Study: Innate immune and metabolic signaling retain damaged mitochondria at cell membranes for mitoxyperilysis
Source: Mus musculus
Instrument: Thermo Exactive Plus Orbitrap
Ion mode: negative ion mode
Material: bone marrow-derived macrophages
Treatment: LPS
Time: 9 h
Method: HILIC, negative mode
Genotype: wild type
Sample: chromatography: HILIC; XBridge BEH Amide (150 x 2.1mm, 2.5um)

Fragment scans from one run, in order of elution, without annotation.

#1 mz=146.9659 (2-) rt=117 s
61.9878	999

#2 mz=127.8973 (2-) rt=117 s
149.9733	8
127.8974	999
124.2795	7
110.9547	8
107.7141	9
88.9105	7
76.3862	7
66.9732	7
65.0141	7
58.0512	7
51.8069	6
50.8583	7

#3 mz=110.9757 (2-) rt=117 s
127.1721	9
126.7310	8
120.0154	8
113.6791	8
110.9758	999
97.4503	7
96.7056	7
96.6596	9
95.9524	31
92.2040	8
87.4944	8
85.2237	7
82.6621	9
80.9650	13
79.9571	84
78.2998	9
73.3162	8
72.1394	7
58.4701	7
55.1936	7
55.1667	8

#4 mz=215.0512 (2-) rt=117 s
215.0516	999
178.4769	19
157.9865	17
147.6648	17
125.8994	21
122.3156	15
116.9345	87
114.9363	158
103.3420	17
102.9112	13
93.5251	16
93.4278	17
91.6325	16
82.9751	14
80.3926	13
65.0534	14
53.9398	14
50.0460	11

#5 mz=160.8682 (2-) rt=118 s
160.8682	146
125.9000	999
123.9021	426

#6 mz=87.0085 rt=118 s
87.0086	999
74.5932	432
73.4078	435
67.7072	431
63.6725	419
63.6641	418
62.7441	412
60.5100	380
58.1903	432
57.3561	421
52.2382	399
51.1361	427

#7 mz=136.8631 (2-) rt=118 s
136.8630	999
101.9380	39
94.3733	37
93.0347	35
91.6327	34
88.7781	31
79.9571	145
72.5038	31
71.1689	28
69.3006	38
68.2942	32
63.2023	29
59.1122	34
58.1525	26

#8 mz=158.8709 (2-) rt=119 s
158.8707	58
123.9021	999
116.9288	77
114.9494	54

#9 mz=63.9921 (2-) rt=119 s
63.9921	999
54.3289	6

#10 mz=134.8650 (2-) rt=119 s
140.4503	8
134.8656	999
106.6894	7
104.2964	7
88.1019	9
80.9999	7
75.9669	7
75.3543	7
74.2359	7
72.1548	6
69.9114	6
55.8536	5

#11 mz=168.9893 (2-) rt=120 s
189.6800	111
187.7203	113
183.6047	103
168.9897	999
162.7180	100
134.8655	493
126.5038	140
112.9025	103
91.6331	133
88.9206	114
81.6819	117
79.7689	106
68.9786	106
65.3817	127
63.3270	97
61.2241	112
56.2235	104
53.2654	84

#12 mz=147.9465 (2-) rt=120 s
147.9464	66
103.9567	999

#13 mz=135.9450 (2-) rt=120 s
135.9453	779
109.9421	999
105.9605	234
80.9650	861
79.9571	80

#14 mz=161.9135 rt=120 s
161.9139	304
151.1321	42
124.0696	44
115.9208	999
110.9899	59
61.9879	71

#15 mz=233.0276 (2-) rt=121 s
233.0280	999
171.8916	43
151.9932	38
148.0820	40
141.2393	43
141.0019	54
140.7737	43
123.5691	43
119.7478	39
118.2083	40
113.2937	45
98.5159	35
98.0773	42
89.6844	41
84.5819	33
79.9992	33
72.3712	39
67.7344	37
66.0237	36
65.8354	35
56.2631	37

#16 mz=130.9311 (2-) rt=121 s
130.9313	999
115.6046	49
113.8545	57
105.5033	55
87.0450	77
74.5705	54
71.4271	55
69.5491	47
65.2137	47
63.0322	51
62.2984	45
60.0102	50
52.8095	48

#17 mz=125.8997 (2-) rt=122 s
125.9289	75
125.8999	999

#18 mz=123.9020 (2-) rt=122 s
123.9021	999

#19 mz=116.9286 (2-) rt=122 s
116.9286	999
99.9258	116
73.0292	10

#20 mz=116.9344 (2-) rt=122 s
116.9344	999
99.9258	149
73.0291	11

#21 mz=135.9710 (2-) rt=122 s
135.9711	999
109.9421	65
105.9605	29
80.9649	65
79.9570	7

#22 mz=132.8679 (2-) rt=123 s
132.8680	999
123.0439	7
120.0616	7
86.5066	7
77.3330	7
73.4436	7
71.1866	6
67.4947	6
61.8931	6
59.6788	6
55.7564	6
54.3454	6

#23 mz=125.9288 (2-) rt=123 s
125.9289	999
71.4336	74

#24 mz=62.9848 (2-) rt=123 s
62.9921	339
62.9849	999

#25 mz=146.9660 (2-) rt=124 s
61.9878	999

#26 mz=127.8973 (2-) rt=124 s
139.1396	7
127.8974	999
122.3124	6
121.7086	6
119.9070	7
91.6330	24
74.2344	6
60.0513	5
56.8044	6

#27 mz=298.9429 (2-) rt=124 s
298.9432	999
98.9558	31
82.9606	6
79.9571	51

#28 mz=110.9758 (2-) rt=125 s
110.9758	999
105.4868	7
102.4720	8
95.9523	32
95.9346	11
94.3770	7
91.6325	11
84.3802	7
83.3985	6
80.9650	9
79.9571	86
75.2281	6
74.1190	7
65.9346	7
61.2336	7
59.4660	7
58.6136	6
54.5352	6
50.4518	6

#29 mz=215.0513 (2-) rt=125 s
215.0516	999
213.3076	10
211.5692	12
132.6668	9
125.8999	23
125.7783	9
124.0350	9
123.9023	20
123.3201	9
116.9346	115
114.9364	133
92.0216	9
83.4444	9
83.2000	10
73.4403	9
69.5676	8
65.6941	10
54.5589	8
54.0579	9

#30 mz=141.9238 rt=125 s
141.9239	343
109.9340	671
99.9259	999

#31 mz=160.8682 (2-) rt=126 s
160.8684	161
125.8999	999
123.9021	536
117.0347	534

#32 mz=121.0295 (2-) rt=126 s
125.7899	20
125.2682	21
121.0296	999
97.5118	18
96.4432	16
82.0457	16
75.7697	16
72.9664	17
68.5401	15
66.6209	19
63.3590	15
59.3952	17
59.1131	14
54.0530	16
50.5708	14

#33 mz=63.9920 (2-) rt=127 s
63.9921	999
63.9619	14

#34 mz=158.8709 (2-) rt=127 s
158.8710	73
123.9021	999
116.9287	189
114.9493	132
91.6332	57

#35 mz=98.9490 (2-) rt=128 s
107.9380	5
100.8342	5
98.9491	999
83.4171	5
82.9539	9
73.5068	5

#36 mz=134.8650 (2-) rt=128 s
149.2974	6
141.1689	6
134.8655	999

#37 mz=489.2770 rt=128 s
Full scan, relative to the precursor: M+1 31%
283.1105	999

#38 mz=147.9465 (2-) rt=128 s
147.9467	51
103.9567	999

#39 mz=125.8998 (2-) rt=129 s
125.8999	999
71.4328	8

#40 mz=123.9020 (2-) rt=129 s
123.9021	999

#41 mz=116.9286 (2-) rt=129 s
116.9286	999
99.9258	111
73.0291	7

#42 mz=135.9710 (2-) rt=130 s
135.9711	999
109.9421	27
105.9606	18
80.9649	63

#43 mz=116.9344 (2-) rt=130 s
116.9343	999
99.9258	246
73.0291	17

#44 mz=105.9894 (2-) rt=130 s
105.9895	197
59.9960	999

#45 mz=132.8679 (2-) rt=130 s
139.3318	5
132.8680	999
119.9658	5
91.6331	7

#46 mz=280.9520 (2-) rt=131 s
280.9525	999
260.9461	252
245.7579	19
241.0805	38
240.2952	20
212.8810	20
203.3535	19
150.9851	18
144.8062	20
110.6142	18
96.9600	21
95.3270	17
79.9571	168
69.2128	15
62.6591	14
62.4656	16
59.7010	14
55.4958	15
54.2541	13
54.1367	13
52.0570	17
51.9005	14

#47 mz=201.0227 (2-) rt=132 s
201.0229	999
121.0660	811
80.9649	51
79.9571	270

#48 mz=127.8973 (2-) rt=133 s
130.7859	7
127.8974	999
110.3877	7
108.2759	7
108.2592	7
96.5974	7
94.2327	7
91.0946	7
86.6908	7
81.8660	6
69.9153	6
65.5175	6
61.5271	7
60.3296	6
57.7294	6
55.8606	6

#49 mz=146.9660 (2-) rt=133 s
68.9953	109
61.9878	999

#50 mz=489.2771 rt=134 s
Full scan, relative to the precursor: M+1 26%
283.1105	999

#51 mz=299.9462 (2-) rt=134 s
299.9464	999
224.8325	19
218.5965	20
156.8702	16
141.0774	17
133.7575	16
133.3570	18
125.5645	16
123.6579	16
104.2385	17
101.8728	19
91.6345	27
91.6320	37
86.3441	17
85.4961	16
82.5887	18
79.9571	40
75.0582	14
70.2643	14
69.4585	16
58.6383	14
50.2166	14

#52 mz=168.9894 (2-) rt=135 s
168.9895	999
134.8655	43
132.8679	9
91.6325	12
84.1007	6
72.0146	6
67.9520	7
64.9180	6
63.6850	6
59.0133	7
52.8599	6
52.8037	5

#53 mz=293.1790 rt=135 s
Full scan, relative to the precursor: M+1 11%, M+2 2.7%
293.1794	999
96.9601	339

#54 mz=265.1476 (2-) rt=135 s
265.1479	999
96.9601	406

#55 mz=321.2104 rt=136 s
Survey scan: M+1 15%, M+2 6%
321.2108	999
96.9601	280

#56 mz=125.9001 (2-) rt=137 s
125.8999	999
71.4342	7

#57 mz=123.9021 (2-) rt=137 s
123.9021	999

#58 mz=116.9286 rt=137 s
116.9286	999
99.9258	105
73.0291	9

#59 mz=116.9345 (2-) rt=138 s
116.9343	999
99.9258	266
73.0291	27

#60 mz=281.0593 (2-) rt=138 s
483.1645	8
482.1619	77
281.0595	999
241.5825	17
241.0810	43
98.9560	7
96.9601	116
91.6344	10
91.6317	10
79.9571	147

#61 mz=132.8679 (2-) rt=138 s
153.2798	8
132.8680	999
87.8832	11
75.4022	9
74.2525	8
74.1604	7
69.9483	7
66.6693	8
65.6107	8
58.4493	7
57.4178	7
55.9317	8

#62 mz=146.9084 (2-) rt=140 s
146.9085	999
61.9879	43
57.9751	554

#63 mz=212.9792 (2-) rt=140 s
230.6104	72
180.8279	85
168.9896	999
163.5967	88
138.8151	67
135.5483	76
133.0661	424
123.9019	68
115.1022	73
114.9365	536
110.5932	71
99.2626	74
91.6327	124
77.5945	69
74.3717	65
72.3190	76
66.9548	76
64.5823	67
57.0341	75
56.3779	61
55.9743	62
50.3283	64
